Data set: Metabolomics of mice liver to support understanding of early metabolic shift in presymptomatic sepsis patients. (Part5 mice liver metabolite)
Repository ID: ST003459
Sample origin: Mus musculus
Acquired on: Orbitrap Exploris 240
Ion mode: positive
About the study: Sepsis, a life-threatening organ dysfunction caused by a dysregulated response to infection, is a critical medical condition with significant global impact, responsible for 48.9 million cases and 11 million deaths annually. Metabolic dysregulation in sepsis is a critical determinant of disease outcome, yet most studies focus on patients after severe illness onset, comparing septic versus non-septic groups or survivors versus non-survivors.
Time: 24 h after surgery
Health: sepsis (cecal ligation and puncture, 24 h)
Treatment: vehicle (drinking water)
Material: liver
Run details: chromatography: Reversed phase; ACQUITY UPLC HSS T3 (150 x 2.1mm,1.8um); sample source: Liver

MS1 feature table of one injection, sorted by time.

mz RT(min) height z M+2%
676.357 6.13 1.2e5 - -
665.680 6.13 1.2e5 - -
393.221 6.13 1.0e5 - -
568.338 6.13 1.0e5 3 -
326.168 6.13 9.6e4 - -
290.171 6.13 9.1e4 - -
383.222 6.13 8.4e4 - -
146.118 6.14 8.9e5 - -
225.121 6.14 6.4e5 1 -
263.142 6.14 5.4e5 - -
401.251 6.14 3.4e5 - -
313.186 6.14 3.4e5 - -
203.139 6.14 3.2e5 - -
237.106 6.14 2.9e5 - -
235.111 6.14 2.7e5 - -
396.213 6.14 2.0e5 - -
254.094 6.14 1.7e5 - -
276.134 6.14 9.7e4 - -
348.177 6.14 9.4e4 - -
642.377 6.14 9.3e4 - -
665.393 6.14 8.5e4 - -
241.095 6.14 7.9e4 - -
314.181 6.15 5.4e5 - -
474.292 6.15 5.2e5 - -
297.154 6.15 4.3e5 - -
525.272 6.15 2.3e5 - -
690.637 6.16 9.1e5 - -
690.888 6.16 7.2e5 - -
690.387 6.16 4.9e5 1 -
552.711 6.16 4.0e5 - -
552.911 6.16 4.0e5 - -
691.138 6.16 3.4e5 - -
545.818 6.16 3.2e5 2 -
552.510 6.16 3.0e5 - -
677.389 6.16 2.4e5 3 -
920.513 6.16 2.0e5 - -
227.079 6.16 2.0e5 - -
282.170 6.16 1.8e5 - -
553.112 6.16 1.8e5 - -
146.060 6.16 1.8e5 - -
920.847 6.16 1.5e5 - -
508.544 6.16 1.3e5 - -
253.152 6.16 1.2e5 - -
921.182 6.16 1.1e5 - -
508.296 6.16 9.6e4 - -
184.144 6.16 9.2e4 - -
352.187 6.16 7.5e4 - -
295.165 6.17 4.5e5 - -
368.229 6.17 3.1e5 - -
302.219 6.17 2.5e5 - -
129.055 6.17 1.4e5 - -
179.128 6.17 1.2e5 - -
668.897 6.17 1.2e5 - -
111.044 6.17 1.1e5 - -
392.904 6.17 9.8e4 - -
668.646 6.17 9.0e4 - -
230.158 6.17 7.8e4 - -
143.070 6.17 7.5e4 - -
532.061 6.18 3.2e5 - -
247.165 6.18 2.5e5 - -
712.395 6.18 2.1e5 - -
712.646 6.18 1.8e5 - -
570.317 6.18 1.5e5 - -
415.748 6.18 1.4e5 - -
570.118 6.18 1.3e5 - -
87.044 6.18 1.1e5 - -
465.798 6.18 1.1e5 - -
445.636 6.18 1.0e5 3 -
544.784 6.18 1.0e5 - -
177.076 6.18 9.9e4 - -
434.257 6.18 8.9e4 - -
114.066 6.18 8.8e4 - -
516.814 6.19 6.5e5 2 -
209.138 6.19 4.0e5 - -
166.086 6.19 2.3e5 - -
296.158 6.19 1.3e5 - -
473.760 6.20 4.4e5 2 -
382.227 6.20 4.2e5 2 -
594.846 6.20 2.1e5 2 -
410.719 6.20 1.4e5 - -
454.227 6.20 1.3e5 - -
636.027 6.20 1.1e5 - -
649.346 6.20 1.0e5 3 -
274.176 6.20 1.0e5 - -
439.266 6.20 1.0e5 - -
579.798 6.20 9.6e4 - -
646.303 6.20 9.3e4 - -
168.101 6.20 7.5e4 - -
449.795 6.21 2.1e5 - -
371.716 6.21 1.9e5 - -
593.345 6.21 1.5e5 3 -
171.114 6.21 1.1e5 - -
638.363 6.21 8.1e4 - -
109.101 6.21 8.0e4 - -
173.080 6.21 7.1e4 - -
599.390 6.23 7.7e5 1 -
300.700 6.23 6.7e5 2 -
135.102 6.23 3.6e5 - -
374.239 6.23 2.2e5 - -
535.064 6.23 2.0e5 - -
534.813 6.23 1.9e5 2 -
73.065 6.23 1.9e5 - -
472.240 6.23 1.7e5 - -
357.212 6.23 1.5e5 - -
608.009 6.23 1.1e5 - -
289.116 6.23 8.1e4 - -
509.793 6.24 3.6e5 2 -
415.261 6.24 3.0e5 - -
549.986 6.24 2.5e5 3 -
432.280 6.24 1.6e5 - -
390.735 6.24 1.3e5 2 -
657.775 6.25 7.6e5 1 -
658.377 6.25 7.4e5 - -
822.218 6.25 6.6e5 2 -
548.481 6.25 5.9e5 3 -
548.648 6.25 4.5e5 - -
821.967 6.25 4.4e5 2 -
658.577 6.25 4.4e5 - -
263.141 6.25 3.0e5 - -
548.314 6.25 2.6e5 - -
529.651 6.25 2.3e5 3 -
668.759 6.25 1.8e5 - -
662.573 6.25 1.6e5 - -
662.373 6.25 1.5e5 - -
668.559 6.25 1.3e5 - -
491.250 6.25 1.2e5 - -
557.467 6.25 9.7e4 - -
261.127 6.26 4.7e5 - -
372.186 6.26 4.5e5 - -
295.129 6.26 3.6e5 - -
277.118 6.26 3.4e5 - -
523.822 6.26 1.7e5 - -
187.144 6.26 1.6e5 - -
324.155 6.26 1.1e5 - -
332.218 6.26 1.1e5 - -
516.726 6.27 4.5e5 2 -
354.706 6.27 3.2e5 - -
508.272 6.27 2.7e5 3 -
551.283 6.27 1.7e5 - -
170.118 6.27 1.1e5 - -
363.243 6.27 9.6e4 - -
209.138 6.28 3.4e5 - -
281.113 6.28 3.2e5 - -
147.076 6.28 1.9e5 - -
348.138 6.29 6.9e5 - -
69.045 6.29 6.4e5 - -
304.187 6.29 3.2e5 - -
326.169 6.29 3.1e5 - -
329.218 6.29 2.8e5 - -
362.218 6.29 2.8e5 - -
579.322 6.29 1.6e5 3 -
625.003 6.29 1.6e5 3 -
689.024 6.29 1.4e5 3 -
575.491 6.31 7.7e5 - -
701.372 6.31 5.8e5 - -
358.207 6.31 5.8e5 - -
576.160 6.31 5.7e5 - -
701.572 6.31 5.7e5 - -
695.185 6.31 5.6e5 - -
694.985 6.31 4.8e5 - -
701.773 6.31 4.3e5 - -
701.172 6.31 3.9e5 - -
695.385 6.31 3.8e5 - -
606.323 6.31 2.8e5 2 -
584.644 6.31 2.8e5 3 -
705.768 6.31 2.7e5 - -
705.969 6.31 2.6e5 - -
701.973 6.31 2.4e5 - -
695.587 6.31 2.4e5 - -
694.784 6.31 2.3e5 1 -
868.729 6.31 2.3e5 - -
706.169 6.31 1.8e5 - -
584.477 6.31 1.8e5 3 -
330.212 6.31 1.7e5 - -
876.464 6.31 1.7e5 2 -
876.714 6.31 1.6e5 - -
700.970 6.31 1.5e5 - -
579.489 6.31 1.4e5 - -
868.479 6.31 1.3e5 2 -
481.940 6.31 1.3e5 3 -
588.308 6.31 1.3e5 - -
122.096 6.31 1.3e5 - -
275.160 6.31 9.8e4 - -
584.312 6.31 7.0e4 - -
227.175 6.32 3.2e5 - -
302.207 6.32 2.8e5 - -
294.861 6.32 2.4e5 3 -
371.193 6.32 2.1e5 - -
486.308 6.32 1.7e5 - -
648.682 6.32 1.5e5 3 -
341.181 6.32 1.4e5 - -
324.190 6.32 1.3e5 - -
160.097 6.32 9.0e4 - -
217.155 6.33 7.6e5 - -
267.134 6.33 3.8e5 - -
253.152 6.33 3.3e5 - -
704.997 6.33 2.9e5 - -
169.086 6.33 2.6e5 - -
704.797 6.33 2.4e5 - -
705.197 6.33 2.3e5 - -
